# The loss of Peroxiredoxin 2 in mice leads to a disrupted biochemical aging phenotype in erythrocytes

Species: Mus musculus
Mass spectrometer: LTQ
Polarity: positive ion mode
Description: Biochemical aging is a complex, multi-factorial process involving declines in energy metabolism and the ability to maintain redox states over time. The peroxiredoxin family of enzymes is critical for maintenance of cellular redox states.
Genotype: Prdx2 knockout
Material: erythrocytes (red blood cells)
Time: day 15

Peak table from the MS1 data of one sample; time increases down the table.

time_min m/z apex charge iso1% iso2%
2.86 407.4 1.1e4 - - -
2.86 385.2 9.4e3 - - -
2.86 322.2 7.2e3 - - -
2.87 416.2 1.9e4 - - -
2.87 230.1 1.5e4 - - -
2.87 273.1 9.8e3 - - -
2.87 298.1 7.0e3 - - -
2.88 191.1 1.7e4 - - -
2.88 144.1 1.6e4 - - -
2.88 312.2 9.4e3 - - -
2.89 194.1 3.8e4 - - -
2.89 210.9 3.7e4 - - -
2.89 411.5 1.9e4 1 40 -
2.89 410.5 1.2e4 - - -
2.89 127.2 1.9e4 - - -
2.89 274.1 1.1e4 - - -
2.89 120.2 7.2e3 - - -
2.91 417.3 1.7e4 - - -
2.92 146.1 1.2e4 - - -
2.92 243.1 9.6e3 - - -
2.92 364.8 4.9e4 1 14 -
2.92 347.1 2.8e4 - - -
2.92 411.0 2.1e4 - - -
2.92 348.1 1.5e4 - - -
2.92 415.3 1.5e4 - - -
2.92 381.7 1.4e4 - - -
2.93 278.3 1.6e4 - - -
2.93 418.3 9.1e3 - - -
2.94 410.0 1.3e4 - - -
2.94 387.2 8.7e3 - - -
2.94 499.0 8.4e3 - - -
2.94 352.1 8.2e3 - - -
2.94 394.4 4.1e4 - - -
2.94 585.7 1.2e4 - - -
2.94 588.7 8.8e3 - - -
2.94 375.9 8.7e3 - - -
2.94 453.9 7.5e3 - - -
2.94 451.7 7.4e3 - - -
2.95 266.0 4.1e4 - - -
2.95 305.7 2.1e4 - - -
2.95 318.2 1.5e4 - - -
2.95 377.6 1.4e4 - - -
2.95 461.6 1.2e4 - - -
2.95 589.6 1.1e4 - - -
2.95 350.0 1.1e4 1 28 -
2.95 637.1 9.1e3 - - -
2.95 442.2 8.9e3 - - -
2.95 409.1 7.7e3 - - -
2.95 346.0 7.6e3 - - -
2.95 379.7 7.5e3 1 38 -
2.95 342.2 7.2e3 - - -
2.96 268.0 3.0e4 - - -
2.96 639.6 2.7e4 1 12 -
2.96 376.9 2.2e4 1 20 20
2.96 637.6 2.0e4 1 63 -
2.96 486.0 2.0e4 - - -
2.96 426.0 1.9e4 - - -
2.96 277.3 1.2e4 - - -
2.96 359.4 1.2e4 - - -
2.96 389.8 1.1e4 - - -
2.96 385.2 1.1e4 - - -
2.96 536.0 1.0e4 - - -
2.96 351.8 9.2e3 - - -
2.96 386.4 7.2e3 - - -
2.96 413.9 7.1e3 - - -
2.97 383.4 1.3e4 - - -
2.97 216.1 2.7e4 - - -
2.97 131.2 1.7e4 - - -
2.97 125.2 1.3e4 - - -
2.97 288.0 1.1e4 - - -
2.98 214.1 5.1e4 - - -
2.98 258.1 9.1e3 - - -
2.99 143.1 2.7e4 - - -
2.99 219.1 2.5e4 - - -
3.00 142.1 4.1e4 - - -
3.00 160.1 2.1e4 - - -
3.00 294.0 9.2e3 - - -
3.00 206.1 2.9e4 - - -
3.00 429.3 7.6e3 - - -
3.00 140.2 7.5e3 - - -
3.00 451.2 7.4e3 - - -
3.01 280.1 2.3e4 - - -
3.01 411.0 2.2e4 - - -
3.01 281.1 9.6e3 - - -
3.02 121.1 3.2e4 - - -
3.02 320.1 7.6e3 - - -
3.02 410.0 9.1e3 - - -
3.05 113.2 1.0e4 - - -
3.07 412.9 9.4e3 - - -
3.08 154.2 9.9e3 - - -
3.08 409.8 8.3e3 - - -
3.09 233.2 2.2e4 - - -
3.09 250.1 1.2e4 - - -
3.10 411.7 1.9e4 - - -
3.10 416.2 1.5e4 - - -
3.10 321.1 1.1e4 - - -
3.10 149.0 5.4e4 - - -
3.12 476.3 5.6e4 1 35 9
3.13 104.2 2.0e4 - - -
3.13 495.4 9.5e3 - - -
3.13 309.1 7.6e3 - - -
3.13 338.1 7.7e3 - - -
3.14 193.2 1.9e4 - - -
3.14 228.1 1.3e4 - - -
3.14 504.2 1.2e4 1 35 -
3.15 411.1 2.0e4 - - -
3.15 410.2 1.7e4 - - -
3.15 264.1 8.8e3 - - -
3.16 632.9 1.2e4 - - -
3.16 462.0 9.3e3 - - -
3.17 262.1 2.6e4 - - -
3.17 248.1 1.9e4 - - -
3.17 561.2 7.2e3 - - -
3.18 255.1 3.1e4 - - -
3.18 348.1 2.5e4 - - -
3.18 325.3 1.8e4 - - -
3.18 349.1 1.0e4 - - -
3.18 447.0 9.6e3 - - -
3.18 409.0 9.3e3 - - -
3.18 317.2 9.2e3 - - -
3.18 139.2 3.0e4 - - -
3.18 275.3 2.5e4 - - -
3.18 632.5 9.3e3 - - -
3.18 298.3 8.7e3 - - -
3.18 408.0 7.6e3 - - -
3.19 346.0 1.1e4 - - -
3.19 352.0 9.2e3 - - -
3.20 138.2 1.6e4 - - -
3.20 412.2 9.0e3 - - -
3.20 326.6 8.0e3 - - -
3.21 118.2 1.6e4 - - -
3.21 320.1 1.4e4 - - -
3.21 172.2 5.0e4 - - -
3.21 410.2 1.3e4 - - -
3.21 238.2 8.1e3 - - -
3.22 134.2 1.4e4 - - -
3.23 520.3 6.5e4 1 32 8
3.23 273.1 1.5e4 - - -
3.23 243.1 1.2e4 - - -
3.23 460.3 1.2e4 - - -
3.23 409.5 7.3e3 - - -
3.23 226.1 2.5e4 - - -
3.23 189.1 2.0e4 - - -
3.24 534.2 5.7e4 1 27 -
3.24 259.2 1.0e4 - - -
3.24 461.9 1.0e4 1 43 -
3.24 464.2 7.9e3 - - -
3.25 129.1 3.8e4 - - -
3.25 441.2 1.0e4 - - -
3.26 361.1 5.2e4 1 15 -
3.26 362.1 9.0e3 - - -
3.26 349.2 8.1e3 - - -
3.26 329.9 2.7e4 - - -
3.26 296.2 1.6e4 - - -
3.26 295.2 1.4e4 - - -
3.26 322.3 7.8e3 - - -
3.27 517.2 7.1e3 1 42 -
3.28 222.1 1.7e4 - - -
3.28 154.2 1.1e4 - - -
3.28 121.1 2.9e4 - - -
3.28 410.0 9.2e3 - - -
3.28 426.0 8.4e3 - - -
3.28 126.2 8.3e3 - - -
3.29 376.2 7.2e3 - - -
3.30 207.0 2.2e4 - - -
3.31 316.1 9.4e3 - - -
3.31 259.1 8.9e3 - - -
3.31 231.0 1.7e4 - - -
3.31 307.1 7.5e3 - - -
3.31 485.2 7.1e3 - - -
3.33 564.3 6.4e4 1 26 5
3.33 394.5 5.8e4 - - -
3.33 156.2 9.5e3 - - -
3.33 111.2 7.8e3 - - -
3.34 119.1 1.6e4 - - -
3.34 101.2 1.3e4 - - -
3.34 261.1 7.9e3 - - -
3.34 120.2 7.8e3 - - -
3.34 578.2 5.5e4 1 27 7
3.34 233.3 2.5e4 - - -
3.34 504.2 1.2e4 1 17 16
3.36 195.0 6.2e4 - - -
3.36 221.1 1.3e4 - - -
3.36 592.2 7.8e3 1 33 -
3.37 174.1 3.8e4 - - -
3.37 312.1 8.9e3 - - -
3.37 208.1 3.0e4 - - -
3.37 148.3 2.6e4 - - -
3.37 216.1 2.4e4 - - -
3.37 409.6 9.7e3 - - -
3.39 420.1 8.3e3 - - -
3.40 210.0 4.8e4 - - -
3.40 211.0 3.5e4 - - -
3.40 301.0 2.1e4 - - -
3.40 341.2 1.3e4 - - -
3.40 285.1 9.8e3 - - -
3.41 175.0 3.7e4 - - -
3.41 323.2 1.4e4 - - -
3.41 286.1 1.1e4 - - -
3.41 302.0 1.0e4 - - -
3.41 408.7 9.9e3 - - -
3.41 426.2 8.4e3 - - -
3.41 413.4 7.7e3 - - -
3.42 400.2 7.6e3 - - -
3.42 192.1 5.2e4 - - -
3.42 608.3 4.6e4 1 25 -
3.42 191.1 2.2e4 - - -
3.43 622.3 3.6e4 1 29 -
3.43 146.1 3.3e4 - - -
3.43 378.1 1.7e4 1 35 24
3.43 320.1 1.1e4 - - -
3.44 157.1 2.9e4 - - -
3.44 322.2 7.7e3 - - -
3.45 123.1 5.3e4 - - -
3.45 411.4 2.7e4 - - -
3.45 251.1 1.9e4 - - -
3.45 260.0 1.4e4 - - -
3.45 548.3 9.9e3 1 24 -
3.45 195.0 5.7e4 - - -
3.45 159.1 2.6e4 - - -
3.45 160.2 2.0e4 - - -
3.45 408.3 9.1e3 - - -
3.46 167.0 4.7e4 - - -
3.46 190.1 2.3e4 - - -
3.46 409.5 9.9e3 - - -
3.47 176.1 4.4e4 - - -
3.47 177.0 3.0e4 - - -
3.47 272.1 1.2e4 - - -
3.47 163.1 2.5e4 - - -
3.47 128.2 1.7e4 - - -
3.47 145.1 1.7e4 - - -
3.48 161.0 2.6e4 - - -
3.49 388.0 1.0e4 - - -
3.50 464.1 3.8e4 1 19 -
3.50 470.0 2.2e4 1 37 -
3.50 155.1 2.2e4 - - -
3.50 453.4 1.8e4 - - -
3.50 469.3 9.0e3 - - -
3.50 247.1 8.8e3 - - -
3.50 475.4 8.3e3 - - -
3.50 305.1 7.3e3 - - -
3.51 335.2 3.0e4 1 35 -
3.51 652.3 2.7e4 1 44 -
3.51 141.2 1.8e4 - - -
3.51 463.4 1.1e4 - - -
3.51 441.1 9.3e3 1 40 -
3.51 394.4 3.7e4 - - -
3.51 178.1 3.2e4 - - -
3.51 342.2 2.8e4 - - -
3.51 158.2 1.8e4 - - -
3.51 370.2 1.5e4 - - -
3.51 318.0 7.9e3 - - -
3.51 347.4 7.3e3 - - -
3.52 666.2 2.3e4 1 39 15
3.52 390.3 7.8e3 - - -
3.53 389.3 1.6e4 - - -
3.53 281.1 7.4e3 - - -
3.53 291.0 1.0e4 - - -
3.54 166.1 7.1e4 - - -
3.54 448.1 5.6e4 - - -
3.54 426.2 3.9e4 - - -
3.54 582.1 1.7e4 - - -
3.54 310.0 1.6e4 - - -
3.54 420.0 1.1e4 - - -
3.54 277.1 1.1e4 - - -
3.54 306.8 9.8e3 - - -
3.54 608.2 7.2e3 - - -
3.54 482.9 7.1e3 - - -
3.55 425.2 6.1e4 - - -
3.55 241.0 5.3e4 - - -
3.55 596.9 3.9e4 - - -
3.55 563.2 2.9e4 1 50 -
3.55 611.8 2.8e4 1 29 -
3.55 450.9 2.4e4 - - -
3.55 428.1 2.0e4 - - -
3.55 242.0 1.5e4 - - -
3.55 290.1 1.5e4 - - -
3.55 431.7 1.4e4 1 40 -
3.55 600.8 1.3e4 - - -
3.55 355.1 1.1e4 - - -
3.55 341.6 1.0e4 - - -
3.55 613.8 9.8e3 - - -
3.55 446.9 7.0e4 - - -
3.55 594.9 6.4e4 - - -
3.55 219.1 5.5e4 - - -
3.55 595.9 5.1e4 - - -
3.55 427.2 4.8e4 1 45 26
3.55 359.1 4.3e4 - - -
3.55 416.1 3.8e4 - - -
3.55 610.8 3.2e4 - - -
3.55 419.2 3.1e4 1 35 -
3.55 314.3 2.9e4 - - -
3.55 598.8 2.7e4 1 45 -
3.55 449.8 2.6e4 - - -
3.55 399.2 1.9e4 1 39 -
3.55 407.3 1.9e4 - - -
3.55 303.1 1.8e4 - - -
3.55 592.3 1.8e4 1 35 -
3.55 385.4 1.5e4 - - -
3.55 430.8 1.5e4 - - -
3.55 337.6 1.3e4 - - -
3.55 460.1 1.0e4 1 48 -
3.55 509.1 8.2e3 - - -
3.55 437.0 8.1e3 - - -
3.55 473.9 7.7e3 - - -
3.56 417.2 7.0e4 - - -
3.56 134.3 6.8e4 - - -
3.56 376.3 6.2e4 - - -
3.56 415.1 5.5e4 - - -
3.56 424.2 4.9e4 - - -
3.56 594.0 4.1e4 - - -
3.56 449.1 3.7e4 - - -
3.56 597.9 2.4e4 - - -
3.56 422.1 2.4e4 - - -
3.56 228.1 2.4e4 - - -
3.56 363.4 2.0e4 - - -
3.56 604.1 1.8e4 - - -
3.56 331.6 1.2e4 - - -
3.56 605.9 1.1e4 - - -
3.56 326.2 1.0e4 - - -
3.56 440.2 9.5e3 - - -
3.56 592.6 8.8e3 - - -
3.56 619.2 7.4e3 - - -
3.56 472.0 7.2e3 - - -
3.56 374.2 7.2e3 - - -
3.57 463.9 6.4e4 1 50 18
3.57 444.9 5.8e4 - - -
3.57 382.0 5.5e4 - - -
3.57 418.3 3.4e4 - - -
3.57 360.0 3.4e4 - - -
3.57 430.3 3.0e4 - - -
3.57 413.9 2.5e4 - - -
3.57 578.1 2.2e4 - - -
3.57 577.2 1.8e4 - - -
3.57 607.9 1.6e4 1 61 -
3.57 398.3 1.4e4 - - -
3.57 758.6 1.4e4 - - -
3.57 451.7 1.3e4 - - -
3.57 565.1 1.2e4 - - -
3.57 332.1 1.1e4 - - -
3.57 404.9 9.1e3 - - -
3.57 606.8 9.0e3 - - -
3.57 459.0 8.1e3 - - -
3.57 584.3 8.1e3 1 52 -
3.57 367.2 7.5e3 - - -
3.57 134.1 4.0e4 - - -
3.57 289.1 2.8e4 - - -
3.57 281.2 2.8e4 - - -
3.57 412.8 1.6e4 - - -
3.57 293.1 1.5e4 - - -
3.57 603.1 1.4e4 - - -
3.57 343.7 1.0e4 - - -
3.57 140.2 9.9e3 - - -
3.57 811.0 8.5e3 - - -
3.57 347.1 7.9e3 - - -
3.58 357.2 4.2e4 1 29 -
3.58 311.7 3.1e4 - - -
3.58 297.9 2.8e4 - - -
3.58 313.1 2.2e4 - - -
3.58 265.1 2.1e4 - - -
3.58 146.1 1.6e4 - - -
3.58 414.4 1.5e4 - - -
3.59 364.1 2.9e4 - - -
3.59 411.0 2.0e4 - - -
3.59 296.9 1.9e4 - - -
3.59 696.4 1.3e4 - - -
3.59 349.0 9.1e3 - - -
3.59 441.3 8.0e3 - - -
3.59 520.2 7.5e3 - - -
3.59 406.0 7.1e3 - - -
3.59 164.1 5.1e4 - - -
3.59 296.1 1.3e4 - - -
3.59 710.3 1.3e4 - - -
3.59 364.9 1.2e4 - - -
3.60 218.0 4.4e4 - - -
3.60 141.2 1.9e4 - - -
3.60 327.9 8.8e3 - - -
3.60 336.1 7.2e3 - - -
3.61 122.4 1.1e4 - - -
3.61 478.1 9.5e3 - - -
3.61 344.1 7.1e3 - - -
3.62 194.9 6.1e4 - - -
3.62 343.2 1.5e4 - - -
3.63 311.1 1.1e4 - - -
3.64 378.0 1.3e4 - - -
3.64 377.2 7.7e3 - - -
3.65 379.3 4.5e4 - - -
3.65 370.6 1.2e4 - - -
3.65 740.5 1.1e4 - - -
3.65 445.9 7.7e3 - - -
3.65 359.3 7.3e3 - - -
3.66 386.3 3.4e4 - - -
3.66 336.4 1.2e4 - - -
3.66 754.3 7.8e3 - - -
3.66 145.2 2.1e4 - - -
3.66 453.8 8.4e3 - - -
3.67 331.0 1.6e4 - - -
3.67 393.4 9.2e3 - - -
3.68 412.5 1.3e4 - - -
3.68 425.3 8.5e3 - - -
